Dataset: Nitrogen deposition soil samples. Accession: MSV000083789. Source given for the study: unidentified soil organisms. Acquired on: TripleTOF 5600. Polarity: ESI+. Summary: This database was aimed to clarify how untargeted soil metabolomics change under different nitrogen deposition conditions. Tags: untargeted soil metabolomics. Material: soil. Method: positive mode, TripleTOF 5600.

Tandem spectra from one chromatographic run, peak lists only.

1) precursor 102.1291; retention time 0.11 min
<mzs>41.042 42.037 42.043 43.059 43.061 44.055 46.035 55.962 58.070 60.954 60.993 71.957 74.102 84.966</mzs>
<intensities>685 346 664 263 175 473 242 999 747 209 209 756 920 328</intensities>

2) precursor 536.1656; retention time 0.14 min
<mzs>147.066 149.044 221.082 265.017 281.053 299.061 326.961 326.981 341.004 341.027 415.031 503.105 519.143 536.160</mzs>
<intensities>327 32 186 151 999 114 215 72 24 85 241 281 90 198</intensities>

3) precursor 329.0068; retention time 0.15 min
<mzs>46.072 59.056 80.981 84.964 98.990 99.996 136.932 145.026 175.002 176.890 176.907 176.998 228.849 232.933</mzs>
<intensities>37 42 49 75 999 54 64 65 189 36 36 199 82 41</intensities>

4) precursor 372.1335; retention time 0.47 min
<mzs>46.069 73.049 74.049 89.062 129.053 133.086 250.970 251.973 267.000 267.999 282.053 286.016 327.077 356.073</mzs>
<intensities>131 367 130 102 82 83 239 134 438 752 81 82 164 999</intensities>

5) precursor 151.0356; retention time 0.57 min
<mzs>66.020 68.984 86.994 96.990 110.010 114.987 128.019</mzs>
<intensities>318 999 49 33 249 44 29</intensities>

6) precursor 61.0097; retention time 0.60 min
<mzs>40.019 40.496 40.503 40.506 43.022 43.955 43.958 54.501 55.958</mzs>
<intensities>110 999 333 555 743 347 347 773 521</intensities>

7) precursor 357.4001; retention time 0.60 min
<mzs>84.961 96.928 112.926 124.940 140.918 158.926 170.929 198.940 199.942 214.917 216.910 276.836 344.876</mzs>
<intensities>224 70 23 30 361 55 241 265 78 999 25 27 247</intensities>

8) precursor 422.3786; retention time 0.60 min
<mzs>84.961 140.917 158.928 170.927 186.924 198.947 214.918 328.902 344.874 344.892 345.878 362.881</mzs>
<intensities>80 200 46 147 47 47 999 26 144 44 20 52</intensities>

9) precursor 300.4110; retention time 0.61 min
<mzs>84.960 96.927 112.918 124.942 140.917 158.927 170.926 198.937 214.917 218.909</mzs>
<intensities>305 185 57 40 509 119 287 241 999 67</intensities>

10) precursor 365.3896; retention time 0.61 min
<mzs>84.961 96.927 140.916 158.931 170.929 214.918 216.907 232.924 344.874</mzs>
<intensities>199 39 428 75 220 999 30 23 247</intensities>

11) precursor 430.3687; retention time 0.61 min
<mzs>84.961 140.919 170.925 170.934 186.924 214.918 232.926 344.878 400.840</mzs>
<intensities>63 181 87 61 59 999 46 273 30</intensities>

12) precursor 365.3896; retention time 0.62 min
<mzs>84.960 96.926 140.916 158.923 170.928 174.919 186.921 214.915 215.920 216.911 344.874 344.901 362.891</mzs>
<intensities>191 83 461 42 186 32 73 999 29 28 199 26 27</intensities>

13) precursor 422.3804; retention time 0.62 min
<mzs>84.961 140.917 170.928 186.926 198.943 214.918 232.921 328.890 328.907 344.876</mzs>
<intensities>112 253 244 47 92 999 111 55 42 403</intensities>

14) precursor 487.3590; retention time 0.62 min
<mzs>84.959 140.917 170.927 214.918 270.875 344.859 344.878 458.859 474.830 475.838</mzs>
<intensities>89 151 142 999 42 48 368 69 195 112</intensities>

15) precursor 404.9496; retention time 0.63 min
<mzs>98.975 110.979 140.920 170.996 180.009 182.930 210.890 214.920 228.932 231.018 240.935 280.898 306.916 382.068</mzs>
<intensities>327 377 284 274 241 486 261 784 634 273 766 999 262 351</intensities>

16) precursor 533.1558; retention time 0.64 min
<mzs>85.030 158.996 182.034 182.995 191.039 219.018 243.018 261.030 272.066 281.072 362.098 381.074 441.091 533.153</mzs>
<intensities>70 99 149 82 191 97 101 199 250 483 999 258 93 77</intensities>

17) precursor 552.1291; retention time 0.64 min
<mzs>149.991 164.994 180.002 201.006 210.012 231.017 240.024 249.027 261.029 270.034 291.040 321.050 381.072 552.128</mzs>
<intensities>283 104 638 356 321 236 604 132 106 391 539 259 893 999</intensities>

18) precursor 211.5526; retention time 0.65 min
<mzs>56.967 68.967 69.035 71.954 73.030 85.029 97.029 98.976 110.976 124.991 158.996 170.998 183.000 201.007</mzs>
<intensities>75 116 46 68 101 112 59 999 238 52 174 65 50 70</intensities>

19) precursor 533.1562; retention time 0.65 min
<mzs>85.029 158.996 170.997 182.033 191.039 200.043 219.018 243.017 261.028 272.065 281.070 362.096 381.070 441.093</mzs>
<intensities>104 125 75 193 259 109 127 125 195 298 523 999 345 104</intensities>

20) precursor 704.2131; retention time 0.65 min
<mzs>182.033 191.039 200.045 219.015 261.031 263.060 272.065 281.071 362.096 381.073 441.089 533.155 533.657</mzs>
<intensities>54 56 36 22 23 24 133 270 999 91 38 387 105</intensities>

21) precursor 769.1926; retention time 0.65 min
<mzs>183.000 243.017 261.026 272.069 281.072 321.049 362.101 381.069 427.075 441.092 533.154 603.150 723.188 769.198</mzs>
<intensities>27 74 185 31 39 65 72 356 674 211 28 29 999 42</intensities>

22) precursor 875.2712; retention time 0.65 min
<mzs>191.035 272.062 281.067 360.959 362.096 381.070 441.087 443.126 515.111 533.151 533.653 704.212 704.719</mzs>
<intensities>31 42 136 38 999 31 57 27 36 833 262 244 97</intensities>

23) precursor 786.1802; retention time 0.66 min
<mzs>243.017 261.029 282.015 321.047 365.105 381.072 441.093 444.067 723.187 786.182</mzs>
<intensities>34 88 49 36 45 106 30 999 142 305</intensities>

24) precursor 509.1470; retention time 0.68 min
<mzs>85.028 109.030 185.044 241.069 243.015 261.027 291.070 347.089 381.067 403.119 403.133 417.039 417.061 509.144</mzs>
<intensities>13 19 38 72 72 45 118 17 90 246 102 43 28 999</intensities>

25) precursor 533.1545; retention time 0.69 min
<mzs>158.998 182.034 191.039 200.044 201.008 219.020 243.018 261.029 272.066 281.070 362.098 381.071 441.091 533.159</mzs>
<intensities>93 114 122 62 58 85 117 142 199 411 999 177 93 81</intensities>

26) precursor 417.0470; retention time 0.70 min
<mzs>98.976 124.994 140.990 143.002 158.997 170.998 182.996 201.008 213.004 243.017 261.030 321.052 381.069 417.050</mzs>
<intensities>645 175 143 193 446 450 779 267 115 766 999 216 735 797</intensities>

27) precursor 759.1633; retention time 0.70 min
<mzs>159.002 243.017 261.027 321.052 365.097 381.073 417.049 441.089 501.109 552.136 603.133 603.154 723.186 759.162</mzs>
<intensities>33 106 221 129 25 453 480 308 46 42 33 44 999 779</intensities>

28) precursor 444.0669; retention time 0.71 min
<mzs>98.975 124.990 140.986 158.996 170.997 182.996 201.006 243.018 261.028 282.015 321.048 381.059 381.075 444.067</mzs>
<intensities>375 58 66 446 177 358 227 663 571 245 161 138 192 999</intensities>

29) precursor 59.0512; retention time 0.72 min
<mzs>41.041 42.016 43.020 45.004 53.002 59.048</mzs>
<intensities>100 75 999 33 26 70</intensities>

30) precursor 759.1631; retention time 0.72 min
<mzs>243.018 261.026 321.049 365.106 381.069 417.047 441.091 579.100 603.124 723.186</mzs>
<intensities>123 252 123 190 529 498 297 25 57 999</intensities>
